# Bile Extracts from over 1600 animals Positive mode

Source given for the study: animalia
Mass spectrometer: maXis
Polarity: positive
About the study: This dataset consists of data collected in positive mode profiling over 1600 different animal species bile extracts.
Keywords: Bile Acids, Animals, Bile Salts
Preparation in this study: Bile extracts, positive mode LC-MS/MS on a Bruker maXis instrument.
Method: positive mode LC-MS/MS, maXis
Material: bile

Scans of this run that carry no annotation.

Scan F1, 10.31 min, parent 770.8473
137.130 2, 158.922 2, 158.964 18, 200.957 4, 226.953 100, 227.933 2, 294.939 9, 362.925 15, 430.912 9, 701.605 3, 702.601 3, 711.526 2

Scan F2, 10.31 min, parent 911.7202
158.966 11, 176.035 7, 200.954 12, 226.955 65, 250.176 7, 293.216 7, 294.949 7, 319.222 8, 321.220 7, 323.229 7, 333.155 10, 333.189 9, 335.210 12, 336.222 8, 336.931 10, 337.206 6, 349.199 11, 362.931 7, 364.917 7, 472.900 7, 613.489 9, 615.471 10, 627.417 10, 627.452 8, 653.461 8, 657.491 7, 909.718 45, 911.731 100

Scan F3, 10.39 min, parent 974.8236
158.964 10, 193.015 4, 200.952 6, 226.896 8, 226.953 100, 227.948 7, 294.948 11, 321.239 6, 339.204 5, 362.799 5, 362.871 6, 362.925 38, 367.235 5, 430.911 46, 431.925 5, 498.898 15, 566.855 5, 566.903 6, 634.861 5, 702.872 5, 909.724 6, 911.718 6, 970.649 6, 970.755 12, 971.647 7, 971.700 5, 971.793 25, 972.761 16

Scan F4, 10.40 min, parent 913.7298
158.966 12, 200.955 11, 226.955 42, 298.018 9, 307.234 5, 333.196 27, 334.214 9, 335.222 10, 336.909 7, 349.182 7, 350.209 5, 352.909 10, 430.916 5, 603.489 6, 627.426 6, 627.472 7, 629.468 11, 631.446 7, 643.513 7, 655.496 6, 657.487 9, 844.665 11, 909.694 22, 910.594 5, 910.722 39, 911.537 7, 911.722 100, 913.734 92

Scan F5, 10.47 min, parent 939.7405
158.957 9, 200.954 22, 226.949 88, 294.936 9, 326.894 11, 334.197 7, 335.225 15, 336.921 13, 349.197 27, 362.931 21, 394.884 9, 404.920 10, 430.914 19, 460.878 7, 498.875 9, 577.426 8, 634.873 7, 641.497 8, 654.493 7, 655.483 11, 657.483 9, 669.469 9, 805.667 7, 935.713 15, 936.710 16, 937.627 12, 937.750 73, 939.740 100

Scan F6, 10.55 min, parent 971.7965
158.962 8, 200.954 6, 216.924 5, 226.954 100, 294.940 13, 326.906 5, 362.930 30, 363.894 4, 365.216 9, 367.251 5, 430.786 4, 430.915 39, 498.905 13, 566.884 8, 605.549 4, 687.526 6, 689.538 5, 702.865 4, 836.615 4, 836.668 8, 837.684 5, 901.748 5, 967.595 4, 968.651 4, 968.760 5, 969.683 9, 969.767 33, 971.794 47

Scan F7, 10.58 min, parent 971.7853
158.967 10, 226.899 5, 226.951 100, 270.970 14, 280.997 6, 294.946 8, 362.923 39, 363.925 8, 365.221 17, 367.249 6, 430.912 46, 472.913 5, 498.893 12, 532.845 6, 566.892 15, 634.871 9, 686.506 8, 687.484 7, 717.560 7, 836.678 5, 900.734 6, 967.707 6, 967.788 8, 968.657 5, 968.772 10, 969.686 15, 969.771 46, 971.777 52

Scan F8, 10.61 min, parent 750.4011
135.005 4, 158.971 6, 200.955 4, 216.917 7, 226.954 12, 260.946 2, 270.953 4, 270.983 4, 275.956 3, 336.900 2, 352.896 3, 406.967 2, 686.435 2, 693.340 5, 695.317 2, 709.090 3, 709.375 100, 710.234 7, 710.314 10, 710.384 57, 711.024 3, 711.159 3, 711.192 5, 711.300 8, 711.378 67, 712.303 4, 712.383 25, 713.387 5

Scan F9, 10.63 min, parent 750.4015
135.003 4, 158.964 6, 200.954 2, 202.991 3, 207.127 2, 216.922 3, 226.945 10, 238.041 2, 270.919 2, 270.974 5, 284.004 2, 343.079 2, 392.882 3, 693.356 3, 694.346 2, 695.286 3, 709.103 3, 709.192 4, 709.375 100, 710.140 3, 710.387 49, 711.183 3, 711.377 52, 712.375 20, 713.383 4, 750.407 4

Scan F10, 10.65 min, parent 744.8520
106.967 4, 124.014 5, 135.009 7, 158.975 5, 200.880 5, 200.953 100, 201.955 7, 216.923 10, 226.950 40, 270.930 6, 270.977 21, 336.915 20, 404.904 7, 430.900 5

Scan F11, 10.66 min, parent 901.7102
158.965 20, 200.956 17, 216.921 9, 218.918 11, 226.952 100, 227.951 8, 270.966 10, 294.933 8, 297.166 26, 336.927 8, 349.244 11, 362.931 22, 430.881 8, 430.918 16, 498.901 9, 617.464 8, 644.454 10, 659.492 9, 831.663 10, 897.558 8, 897.626 11, 897.678 16, 897.713 21, 898.662 15, 898.713 34, 899.634 14, 899.733 65, 901.697 70

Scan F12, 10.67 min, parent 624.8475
158.964 15, 200.953 5, 216.890 4, 216.927 14, 218.918 7, 226.921 5, 226.953 24, 311.012 4, 311.295 4, 329.961 4, 331.955 5, 336.932 4, 341.341 4, 353.946 6, 393.968 5, 412.990 3, 455.998 6, 475.998 4, 477.949 7, 477.982 7, 540.002 31, 541.011 5, 557.956 5, 558.005 8, 621.048 5, 622.024 100, 623.028 17, 623.343 4

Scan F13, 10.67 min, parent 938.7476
158.960 17, 200.954 12, 226.905 14, 226.948 100, 294.936 16, 336.922 9, 337.183 8, 349.200 20, 361.228 9, 362.915 28, 365.227 11, 420.890 8, 430.909 25, 462.862 11, 467.096 9, 472.889 8, 472.976 8, 498.885 7, 641.461 9, 641.505 10, 653.490 8, 655.452 8, 657.476 10, 935.724 15, 935.778 13, 936.692 12, 936.767 8, 938.737 28

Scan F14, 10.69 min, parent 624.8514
103.007 4, 158.965 17, 200.954 16, 202.915 4, 202.950 7, 216.922 29, 218.912 8, 226.948 16, 268.991 5, 289.956 4, 349.965 4, 351.943 6, 352.954 6, 353.889 4, 393.967 7, 413.973 8, 456.001 4, 457.990 4, 475.986 5, 477.957 4, 477.990 6, 540.013 20, 540.999 7, 558.021 10, 558.995 5, 621.905 6, 622.028 100, 623.042 22

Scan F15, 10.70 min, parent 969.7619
139.144 5, 158.965 13, 216.932 9, 226.952 100, 251.119 5, 362.845 6, 362.927 23, 363.218 6, 365.243 7, 369.175 5, 422.889 7, 430.904 22, 491.938 6, 498.877 5, 566.887 6, 686.524 5, 687.507 5, 717.455 6, 830.810 5, 831.689 5, 897.691 7, 899.744 10, 901.735 7, 902.727 6, 941.655 5, 965.762 7, 967.755 23, 969.772 45

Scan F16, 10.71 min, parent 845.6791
158.967 13, 200.952 25, 218.917 6, 226.948 38, 239.117 9, 239.230 7, 269.173 19, 321.222 8, 336.901 7, 336.925 12, 362.932 6, 404.881 6, 404.915 7, 430.911 6, 437.957 6, 491.916 6, 563.422 7, 564.437 6, 589.456 18, 590.456 7, 600.461 6, 841.629 9, 841.701 8, 842.607 6, 842.673 17, 843.639 33, 843.701 45, 845.675 100

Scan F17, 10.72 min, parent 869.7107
158.965 13, 200.934 5, 200.956 8, 208.170 4, 226.953 100, 237.216 6, 294.936 13, 321.237 6, 326.907 7, 328.901 5, 349.182 5, 351.245 5, 362.927 12, 396.888 5, 430.917 11, 488.873 5, 535.440 4, 556.875 5, 587.453 6, 589.443 5, 592.454 5, 603.546 6, 614.483 5, 770.849 5, 865.682 6, 866.683 7, 867.696 28, 869.706 63

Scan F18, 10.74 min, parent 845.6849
158.962 21, 197.151 11, 200.956 18, 216.919 12, 226.954 32, 237.145 14, 243.946 13, 269.139 8, 269.173 27, 319.241 9, 320.221 8, 321.246 6, 322.247 7, 420.888 6, 430.916 9, 535.415 7, 561.395 6, 563.416 14, 564.430 6, 587.446 7, 589.437 8, 591.457 7, 599.494 8, 841.651 6, 841.704 18, 842.708 10, 843.696 65, 845.686 100

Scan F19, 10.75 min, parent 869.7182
135.001 10, 158.960 7, 200.951 20, 201.941 5, 226.953 100, 227.952 6, 245.119 6, 265.962 5, 269.155 13, 286.912 7, 317.210 7, 321.241 29, 329.016 6, 349.208 10, 362.922 33, 430.892 10, 509.397 6, 573.438 6, 589.443 12, 613.469 13, 615.434 11, 615.492 6, 865.640 9, 865.690 6, 866.683 14, 867.584 10, 867.699 30, 869.706 73

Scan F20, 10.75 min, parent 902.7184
147.023 4, 158.968 10, 200.958 4, 226.953 100, 294.890 4, 294.939 8, 297.139 5, 297.177 5, 349.202 5, 351.252 8, 352.257 4, 362.928 22, 394.887 4, 430.906 25, 498.881 6, 566.878 5, 591.403 5, 593.059 4, 617.423 4, 619.437 5, 644.492 4, 844.927 4, 898.700 6, 899.467 4, 899.591 4, 899.727 32, 900.737 17, 902.718 14

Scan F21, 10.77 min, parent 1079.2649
226.951 2, 362.921 3, 430.915 4, 1077.113 11, 1077.265 100, 1079.261 90

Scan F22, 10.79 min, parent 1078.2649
167.054 1, 223.059 1, 226.954 2, 239.098 1, 285.011 1, 294.941 1, 297.081 1, 299.064 1, 300.055 1, 301.063 1, 355.008 1, 355.069 2, 356.065 1, 357.025 1, 357.060 1, 358.069 1, 359.017 1, 361.033 1, 371.094 2, 372.090 1, 373.092 1, 429.088 1, 430.091 1, 430.910 1, 431.080 1, 1078.263 100

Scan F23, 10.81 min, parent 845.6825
135.119 5, 200.954 12, 218.896 5, 226.954 13, 237.155 5, 269.170 30, 294.185 5, 321.246 5, 322.165 4, 336.924 5, 362.922 5, 507.375 4, 509.397 5, 531.295 4, 546.461 4, 560.388 4, 563.412 9, 564.423 4, 577.519 5, 589.460 13, 599.552 4, 615.480 7, 841.672 8, 842.699 17, 843.542 8, 843.581 11, 843.699 33, 845.685 100

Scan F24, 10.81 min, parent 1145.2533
226.956 14, 362.919 8, 430.911 10, 467.092 20, 507.091 18, 508.090 7, 541.115 100, 542.120 46, 543.116 36, 544.125 12, 581.114 47, 582.114 15, 583.111 15, 615.138 35, 616.131 20, 617.132 13, 618.139 7, 655.133 19, 656.131 14, 657.138 8, 689.167 8, 690.164 9, 1077.264 35, 1078.263 47, 1079.174 12, 1079.261 42, 1080.254 24, 1081.276 17

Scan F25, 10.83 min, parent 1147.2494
211.022 16, 226.949 28, 430.906 12, 467.105 38, 468.108 14, 469.081 12, 470.101 10, 507.097 13, 541.117 100, 542.028 9, 542.121 64, 543.118 25, 544.100 14, 581.112 33, 582.116 14, 583.085 10, 584.111 9, 615.143 46, 616.131 20, 617.133 11, 655.126 21, 1077.146 10, 1077.272 40, 1078.266 31, 1079.252 36, 1080.269 27, 1081.229 14, 1082.269 13

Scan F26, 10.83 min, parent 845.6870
97.107 4, 200.958 9, 226.955 14, 237.148 7, 239.229 5, 241.142 3, 269.170 25, 270.172 7, 271.183 4, 321.244 5, 336.933 6, 507.357 4, 535.429 5, 563.432 10, 564.417 3, 567.464 3, 587.440 4, 588.472 3, 589.395 4, 589.442 22, 590.464 4, 841.628 4, 841.684 8, 842.664 6, 843.568 5, 843.654 27, 843.705 30, 845.679 100

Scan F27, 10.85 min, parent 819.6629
158.965 14, 165.126 5, 200.950 12, 216.928 7, 225.111 6, 226.876 5, 226.955 30, 228.956 5, 241.146 6, 269.177 21, 270.172 10, 294.936 6, 313.265 5, 380.962 7, 394.888 6, 404.916 7, 509.426 5, 551.511 5, 563.422 21, 564.451 8, 574.521 6, 817.635 12, 817.656 13, 819.660 100

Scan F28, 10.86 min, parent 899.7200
149.130 7, 158.968 16, 200.956 6, 216.923 6, 226.947 31, 294.932 9, 305.213 7, 321.166 7, 349.209 11, 349.236 9, 351.231 16, 351.255 19, 352.893 13, 406.962 7, 422.883 16, 601.494 8, 617.481 12, 641.465 9, 643.481 8, 644.500 8, 645.512 12, 832.685 6, 895.720 17, 896.650 10, 896.729 19, 897.589 9, 897.713 52, 899.728 100

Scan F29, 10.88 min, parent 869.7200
200.950 5, 226.953 37, 237.153 6, 269.175 10, 270.973 6, 293.189 5, 294.931 4, 319.218 5, 320.214 6, 321.237 6, 326.890 5, 349.198 9, 362.916 6, 535.425 4, 536.428 5, 587.421 8, 587.471 4, 588.485 4, 589.437 19, 590.444 7, 613.443 5, 613.484 9, 615.502 5, 866.658 7, 866.691 8, 867.649 8, 867.702 22, 869.720 100

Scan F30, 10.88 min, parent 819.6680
137.131 6, 158.969 7, 197.153 4, 216.910 6, 226.948 35, 241.134 6, 243.932 6, 269.144 9, 269.170 10, 270.168 6, 290.253 4, 343.227 5, 406.950 4, 509.426 6, 510.422 5, 535.396 5, 551.521 5, 563.358 4, 563.408 11, 563.439 20, 565.428 5, 573.480 5, 815.681 5, 816.671 9, 817.573 6, 817.631 16, 817.685 16, 819.669 100

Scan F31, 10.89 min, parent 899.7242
147.114 5, 158.964 6, 176.064 5, 200.952 8, 218.915 7, 226.889 5, 226.951 50, 227.954 6, 270.984 6, 297.130 7, 298.165 6, 321.198 5, 336.936 5, 351.243 14, 352.902 7, 353.917 8, 362.919 5, 420.884 6, 488.876 5, 556.876 6, 615.483 6, 617.462 8, 827.655 5, 829.672 7, 895.728 26, 896.746 33, 897.722 40, 899.733 100

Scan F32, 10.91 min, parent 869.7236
158.962 5, 163.154 4, 226.952 28, 269.177 18, 294.944 6, 320.231 5, 321.238 16, 362.920 7, 430.919 9, 534.391 4, 535.435 7, 550.489 4, 567.455 4, 587.462 4, 589.383 4, 589.451 9, 590.447 4, 613.447 5, 613.485 7, 614.507 4, 615.478 5, 616.496 7, 627.497 4, 865.691 5, 866.701 5, 867.548 4, 867.698 24, 869.722 100

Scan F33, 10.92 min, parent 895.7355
158.967 7, 200.957 13, 216.922 8, 218.918 7, 226.958 43, 284.909 7, 294.934 6, 319.213 10, 321.239 12, 323.218 17, 349.201 10, 349.247 8, 351.251 13, 352.900 7, 420.912 7, 422.872 8, 430.919 10, 488.867 7, 613.406 6, 613.464 11, 614.462 7, 641.462 7, 641.539 7, 643.473 8, 645.516 6, 892.727 8, 893.721 28, 895.734 100

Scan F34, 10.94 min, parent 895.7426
158.970 13, 200.953 8, 216.924 13, 218.917 6, 226.952 46, 270.984 6, 319.173 5, 321.167 6, 321.236 24, 349.206 7, 350.013 6, 351.247 11, 352.890 9, 362.929 6, 420.882 11, 422.891 6, 430.923 7, 488.874 6, 613.475 13, 615.440 8, 641.426 6, 641.505 10, 827.704 8, 891.698 8, 893.658 11, 893.703 14, 893.738 15, 895.738 100

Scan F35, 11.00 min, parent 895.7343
158.966 10, 216.900 7, 216.935 5, 226.953 49, 268.959 5, 319.224 8, 320.229 6, 321.243 9, 323.191 5, 323.224 9, 349.135 4, 351.226 5, 351.256 12, 352.890 11, 362.928 5, 378.918 4, 405.906 4, 420.886 8, 612.460 8, 613.483 18, 614.455 7, 615.448 4, 641.520 10, 642.458 4, 642.509 8, 643.516 8, 893.728 24, 895.740 100

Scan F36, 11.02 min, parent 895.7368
158.967 8, 216.926 7, 216.951 5, 226.949 18, 293.183 6, 319.206 5, 321.234 10, 349.191 5, 351.246 8, 362.927 8, 420.880 7, 430.898 4, 575.523 4, 597.527 4, 611.480 5, 613.432 5, 613.474 14, 614.487 8, 617.495 7, 641.470 5, 641.518 5, 642.518 6, 827.662 5, 892.741 4, 893.511 4, 893.667 17, 893.716 21, 895.729 100

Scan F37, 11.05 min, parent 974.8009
158.964 8, 200.950 6, 226.954 100, 294.948 10, 362.925 26, 364.926 4, 365.235 5, 430.871 11, 430.914 37, 431.908 3, 498.849 8, 498.906 12, 500.908 4, 566.892 9, 634.875 7, 676.860 5, 687.520 4, 715.509 5, 841.613 3, 841.685 8, 843.669 4, 843.713 5, 844.714 4, 970.665 4, 970.717 6, 970.778 5, 971.749 21, 972.779 21

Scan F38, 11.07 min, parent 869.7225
158.968 2, 200.957 2, 226.951 16, 243.940 2, 291.192 3, 293.208 2, 319.227 13, 320.220 2, 321.242 14, 362.930 4, 430.918 3, 549.488 4, 585.436 4, 587.461 5, 588.459 2, 589.410 2, 589.448 3, 611.462 2, 613.479 12, 614.497 3, 615.488 6, 625.488 2, 639.488 3, 641.511 2, 866.692 3, 867.533 3, 867.705 54, 869.719 100

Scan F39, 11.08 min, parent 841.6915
158.965 14, 200.953 4, 216.936 3, 226.867 4, 226.951 100, 227.958 6, 289.178 3, 291.200 8, 293.213 9, 294.945 15, 298.022 3, 319.224 17, 320.191 5, 321.243 7, 362.888 7, 362.929 20, 430.922 11, 498.916 3, 523.479 4, 585.317 4, 585.405 10, 585.454 11, 587.481 6, 588.478 4, 613.457 5, 614.444 3, 614.482 4, 841.695 81

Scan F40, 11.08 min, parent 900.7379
107.089 9, 158.969 9, 200.958 7, 218.923 11, 226.952 41, 321.199 7, 322.244 10, 323.216 30, 324.222 10, 325.201 9, 337.232 12, 349.201 14, 351.173 7, 351.249 31, 362.931 21, 615.489 7, 617.441 9, 641.473 10, 643.486 27, 645.503 12, 834.673 7, 865.987 7, 896.730 35, 896.777 18, 897.595 8, 897.730 49, 898.723 34, 900.741 100

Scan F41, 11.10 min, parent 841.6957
123.121 3, 158.965 11, 226.883 3, 226.952 63, 269.170 3, 279.229 4, 291.191 10, 292.195 4, 293.211 6, 294.936 13, 319.223 22, 320.218 4, 321.234 5, 362.925 21, 363.936 6, 430.905 11, 430.937 7, 523.481 3, 545.449 3, 585.449 11, 586.451 7, 587.474 10, 613.466 4, 614.482 4, 615.500 5, 839.649 3, 839.688 3, 841.690 100

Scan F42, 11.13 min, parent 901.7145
200.958 15, 226.951 77, 243.916 5, 270.988 12, 280.960 5, 294.943 7, 297.166 7, 321.231 8, 323.222 16, 324.223 10, 338.240 5, 349.188 5, 351.251 27, 352.263 6, 352.828 6, 362.930 32, 430.907 13, 617.473 13, 620.442 8, 643.500 13, 645.515 8, 897.722 31, 898.681 23, 898.733 32, 899.454 6, 899.564 6, 899.726 100, 901.726 59

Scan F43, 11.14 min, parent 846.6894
200.952 6, 226.954 21, 237.119 5, 241.141 7, 267.165 7, 280.188 5, 291.192 12, 293.204 12, 319.222 8, 320.235 10, 321.233 7, 472.904 6, 547.480 9, 549.489 6, 561.406 12, 563.444 8, 565.476 6, 573.478 6, 587.451 7, 588.459 9, 589.418 6, 842.620 14, 842.691 26, 843.487 6, 843.548 7, 843.702 100, 844.712 74, 846.683 43

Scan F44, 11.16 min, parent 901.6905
158.963 12, 200.949 9, 226.952 49, 237.215 6, 294.946 7, 322.955 6, 323.180 8, 323.209 7, 323.232 9, 325.210 7, 349.186 7, 351.239 11, 362.922 21, 422.878 7, 430.919 12, 615.447 7, 617.438 9, 618.490 7, 643.369 6, 643.452 6, 643.496 12, 645.504 6, 897.696 15, 897.743 17, 898.628 8, 898.690 19, 899.588 8, 899.733 100

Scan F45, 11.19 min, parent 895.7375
226.953 12, 291.192 7, 293.201 4, 319.222 30, 320.220 8, 321.184 4, 321.240 15, 322.247 6, 349.198 3, 351.252 4, 575.461 4, 575.508 6, 601.482 4, 611.471 14, 612.430 4, 612.474 5, 613.326 3, 613.432 4, 613.482 10, 614.468 8, 617.459 4, 639.494 6, 641.506 6, 643.495 6, 892.726 5, 893.529 5, 893.721 81, 895.739 100

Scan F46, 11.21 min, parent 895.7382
95.091 4, 97.105 4, 158.962 4, 226.954 9, 270.977 3, 291.190 5, 293.189 4, 293.213 4, 294.217 6, 319.227 33, 320.225 5, 321.238 13, 351.242 5, 474.930 4, 601.498 3, 603.527 3, 611.463 16, 612.467 9, 613.480 11, 614.481 4, 639.453 4, 639.492 10, 640.467 3, 641.513 5, 642.539 4, 643.471 7, 893.723 79, 895.737 100

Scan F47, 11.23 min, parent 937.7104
158.956 7, 226.915 11, 226.950 40, 256.966 7, 294.934 7, 319.221 18, 321.235 10, 333.205 11, 355.048 11, 362.920 13, 430.912 29, 438.178 7, 572.466 6, 585.439 10, 587.462 6, 867.421 6, 867.699 62, 868.591 7, 868.645 12, 868.717 48, 869.596 11, 869.716 100, 870.538 6, 870.657 21, 870.722 38, 871.719 27, 872.757 7, 935.730 16

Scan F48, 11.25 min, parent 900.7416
109.102 16, 197.039 11, 200.953 10, 216.921 12, 226.932 12, 226.958 15, 270.977 11, 271.953 8, 296.187 9, 297.144 10, 323.218 47, 349.192 16, 351.231 24, 430.923 9, 497.925 9, 575.539 8, 577.482 10, 613.469 12, 614.519 10, 617.481 8, 643.380 12, 643.515 15, 646.513 13, 831.683 13, 895.740 8, 896.728 63, 897.734 100, 898.709 40

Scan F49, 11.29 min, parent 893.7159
127.113 2, 158.963 3, 216.921 5, 226.952 6, 291.196 4, 293.211 5, 319.157 3, 319.220 27, 320.169 2, 320.226 9, 321.233 4, 430.914 3, 575.500 3, 597.376 3, 597.511 2, 611.457 14, 612.463 5, 613.464 9, 614.477 3, 639.451 4, 639.499 5, 640.503 5, 641.461 3, 642.520 3, 889.744 3, 890.701 3, 891.716 4, 893.715 100

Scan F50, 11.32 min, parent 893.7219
137.129 2, 158.957 2, 200.951 2, 226.950 10, 291.191 6, 292.197 3, 293.205 2, 319.222 22, 320.192 3, 320.231 5, 321.243 2, 336.920 3, 575.500 2, 576.516 2, 591.476 2, 597.459 2, 611.369 2, 611.457 7, 612.463 7, 613.480 5, 614.461 3, 614.506 3, 639.503 7, 640.503 4, 641.493 2, 889.699 4, 890.694 2, 893.721 100

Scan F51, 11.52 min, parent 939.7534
158.969 15, 200.953 8, 226.953 80, 256.960 7, 294.945 8, 319.224 8, 335.210 13, 339.225 9, 351.269 7, 361.218 7, 362.921 12, 430.910 25, 498.906 15, 655.476 8, 656.495 8, 657.542 7, 867.706 23, 868.703 20, 869.715 42, 870.683 25, 870.719 21, 870.763 18, 871.721 22, 937.502 11, 937.612 12, 937.738 38, 937.787 28, 939.760 100
